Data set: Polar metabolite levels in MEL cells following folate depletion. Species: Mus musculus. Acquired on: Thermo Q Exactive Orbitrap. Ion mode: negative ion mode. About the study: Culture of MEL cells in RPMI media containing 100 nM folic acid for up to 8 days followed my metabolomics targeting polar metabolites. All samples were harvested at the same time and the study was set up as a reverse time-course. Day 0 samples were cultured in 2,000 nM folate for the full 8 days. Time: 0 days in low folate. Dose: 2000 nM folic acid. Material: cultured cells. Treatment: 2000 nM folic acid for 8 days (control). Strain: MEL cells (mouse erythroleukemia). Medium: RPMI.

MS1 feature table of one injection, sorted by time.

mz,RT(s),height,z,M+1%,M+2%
288.930,285,1.9e5,-,-,-
381.033,285,1.1e5,-,-,-
152.981,285,8.6e4,-,-,-
395.048,285,8.5e4,-,-,-
392.121,285,4.6e4,-,-,-
234.151,285,3.4e4,-,-,-
328.926,285,3.2e4,-,-,-
215.130,285,3.1e4,-,-,-
110.976,287,1.5e5,-,-,-
287.042,287,1.1e5,-,-,-
214.833,287,5.6e4,-,-,-
320.957,287,4.9e4,-,-,-
477.054,287,3.5e4,-,-,-
311.224,287,3.0e4,-,-,-
207.140,288,3.8e4,-,-,-
310.176,288,3.7e4,-,-,-
245.077,288,2.8e4,-,-,-
268.237,288,2.8e4,-,-,-
232.925,290,1.9e5,-,-,-
174.091,290,6.3e4,-,-,-
181.088,290,2.5e4,-,-,-
132.049,290,2.4e4,-,-,-
248.974,291,1.0e5,-,-,-
172.093,291,3.5e4,-,-,-
200.174,291,3.2e4,-,-,-
147.046,293,8.4e4,-,-,-
176.104,293,5.3e4,-,-,-
197.959,293,5.2e4,-,-,-
136.943,293,3.6e4,-,-,-
341.197,293,3.2e4,-,-,-
223.029,293,2.8e4,-,-,-
848.605,293,2.5e4,-,-,-
156.076,294,1.4e5,-,-,-
148.062,294,9.7e4,-,-,-
214.092,294,4.9e4,-,-,-
167.071,294,4.8e4,-,-,-
78.967,294,3.7e4,-,-,-
136.949,294,3.5e4,-,-,-
348.117,294,2.8e4,-,-,-
147.030,295,2.6e5,-,-,-
295.996,295,5.4e4,-,-,-
395.391,295,3.0e4,-,-,-
148.008,297,2.1e5,-,-,-
344.148,297,9.6e4,-,-,-
134.895,297,4.8e4,-,-,-
174.106,297,4.8e4,-,-,-
313.239,297,2.9e4,-,-,-
187.073,298,4.7e4,-,-,-
245.078,298,4.1e4,-,-,-
213.114,298,3.5e4,-,-,-
210.114,298,3.0e4,-,-,-
252.074,300,3.5e4,-,-,-
237.150,300,2.7e4,-,-,-
190.073,301,1.2e5,-,-,-
155.108,301,4.1e4,-,-,-
251.104,301,3.5e4,-,-,-
327.192,301,3.2e4,-,-,-
177.093,301,2.9e4,-,-,-
194.083,301,2.6e4,-,-,-
356.173,301,2.3e4,-,-,-
171.068,303,4.1e5,-,-,-
148.052,303,3.8e5,-,-,-
121.052,303,3.5e5,-,-,-
163.063,303,3.0e5,-,-,-
232.925,303,2.8e5,-,-,-
159.068,303,2.4e5,-,-,-
157.052,303,2.2e5,-,-,-
122.036,303,2.0e5,-,-,-
175.063,303,2.0e5,-,-,-
134.036,303,1.9e5,-,-,-
188.940,303,1.8e5,-,-,-
136.052,303,1.6e5,-,-,-
120.057,303,1.6e5,-,-,-
130.041,303,1.6e5,-,-,-
118.041,303,1.5e5,-,-,-
150.068,303,1.5e5,-,-,-
189.079,303,1.4e5,-,-,-
186.079,303,1.3e5,-,-,-
187.063,303,1.3e5,-,-,-
154.948,303,1.3e5,-,-,-
140.979,303,1.2e5,-,-,-
124.052,303,1.0e5,-,-,-
216.089,303,1.0e5,-,-,-
204.914,303,9.9e4,-,-,-
200.094,303,8.4e4,-,-,-
184.063,303,7.4e4,-,-,-
135.067,303,7.1e4,-,-,-
127.052,303,6.2e4,-,-,-
135.057,303,6.1e4,-,-,-
139.052,303,5.7e4,-,-,-
173.046,303,3.7e4,-,-,-
209.031,303,3.7e4,-,-,-
267.122,303,3.7e4,-,-,-
215.093,303,3.5e4,-,-,-
273.093,303,3.5e4,-,-,-
112.052,303,3.1e4,-,-,-
206.950,303,3.1e4,-,-,-
125.900,304,1.1e5,-,-,-
188.021,304,9.4e4,-,-,-
268.106,304,4.4e4,-,-,-
187.135,304,2.8e4,-,-,-
252.111,306,7.6e4,-,-,-
129.025,306,6.4e4,-,-,-
213.012,306,4.7e4,-,-,-
241.109,306,2.3e4,-,-,-
96.978,307,4.9e5,-,-,-
116.960,307,3.4e5,-,-,-
94.984,307,1.0e5,-,-,-
129.031,307,3.4e4,-,-,-
178.018,309,2.7e4,-,-,-
280.904,309,2.7e4,-,-,-
145.087,309,2.6e4,-,-,-
297.918,310,2.8e4,-,-,-
259.921,310,2.8e4,-,-,-
82.030,310,2.5e4,-,-,-
222.916,311,3.2e4,-,-,-
274.021,311,2.4e4,-,-,-
181.051,313,2.5e5,-,-,-
272.966,313,1.0e5,-,-,-
371.976,313,6.0e4,-,-,-
244.906,313,3.5e4,-,-,-
256.920,313,3.2e4,-,-,-
122.033,313,3.0e4,-,-,-
139.077,313,2.4e4,-,-,-
154.948,314,2.0e5,-,-,-
258.968,314,1.4e5,-,-,-
194.940,314,1.1e5,-,-,-
328.046,314,8.4e4,-,-,-
174.955,314,8.3e4,-,-,-
110.036,314,4.7e4,-,-,-
241.182,314,3.3e4,-,-,-
172.002,314,2.4e4,-,-,-
289.993,316,7.0e4,-,-,-
339.328,316,3.4e4,-,-,-
316.027,316,2.7e4,-,-,-
135.945,317,5.7e5,-,-,-
226.084,317,2.2e5,-,-,-
91.040,317,1.6e5,-,-,-
460.332,317,4.4e4,-,-,-
94.957,317,3.1e4,-,-,-
153.093,317,2.6e4,-,-,-
278.016,317,2.5e4,-,-,-
256.971,319,4.7e5,1,7,-
170.102,319,3.8e4,-,-,-
96.009,319,3.4e4,-,-,-
215.129,319,3.4e4,-,-,-
238.010,319,3.1e4,-,-,-
74.994,319,3.0e4,-,-,-
78.967,319,2.6e4,-,-,-
129.069,319,2.3e4,-,-,-
232.925,320,3.8e5,-,-,-
84.951,320,2.7e5,-,-,-
140.048,320,1.2e5,-,-,-
107.037,320,9.4e4,-,-,-
121.052,320,5.5e4,-,-,-
94.985,320,3.3e4,-,-,-
129.016,322,5.1e4,-,-,-
113.061,322,4.0e4,-,-,-
167.932,322,2.8e4,-,-,-
99.020,323,6.6e4,-,-,-
127.040,323,2.5e4,-,-,-
274.982,325,1.1e5,-,-,-
228.932,325,7.4e4,-,-,-
296.991,325,5.6e4,-,-,-
140.072,325,4.5e4,-,-,-
273.998,325,3.6e4,-,-,-
129.025,326,6.9e4,-,-,-
197.083,326,3.6e4,-,-,-
232.925,327,3.8e5,-,-,-
89.022,327,2.6e5,-,-,-
89.021,327,2.2e5,-,-,-
210.983,327,1.7e5,-,-,-
166.958,327,1.2e5,-,-,-
269.027,327,9.4e4,-,-,-
101.036,327,4.5e4,-,-,-
251.004,327,4.4e4,-,-,-
94.950,327,3.9e4,-,-,-
164.036,327,3.5e4,-,-,-
122.036,327,3.3e4,-,-,-
212.166,327,2.6e4,-,-,-
94.993,329,1.1e5,-,-,-
94.984,329,1.0e5,-,-,-
194.940,329,9.4e4,-,-,-
130.081,329,6.9e4,-,-,-
457.152,329,5.5e4,-,-,-
347.044,329,5.4e4,-,-,-
136.943,329,4.1e4,-,-,-
316.027,329,3.8e4,-,-,-
275.168,329,3.8e4,-,-,-
373.973,329,3.7e4,-,-,-
165.093,329,3.2e4,-,-,-
89.027,330,3.5e5,-,-,-
130.092,330,1.9e5,-,-,-
350.111,330,1.1e5,-,-,-
103.040,330,9.7e4,-,-,-
304.105,330,7.8e4,-,-,-
112.041,330,7.2e4,-,-,-
130.127,330,6.8e4,-,-,-
138.988,330,6.5e4,-,-,-
182.932,330,6.4e4,-,-,-
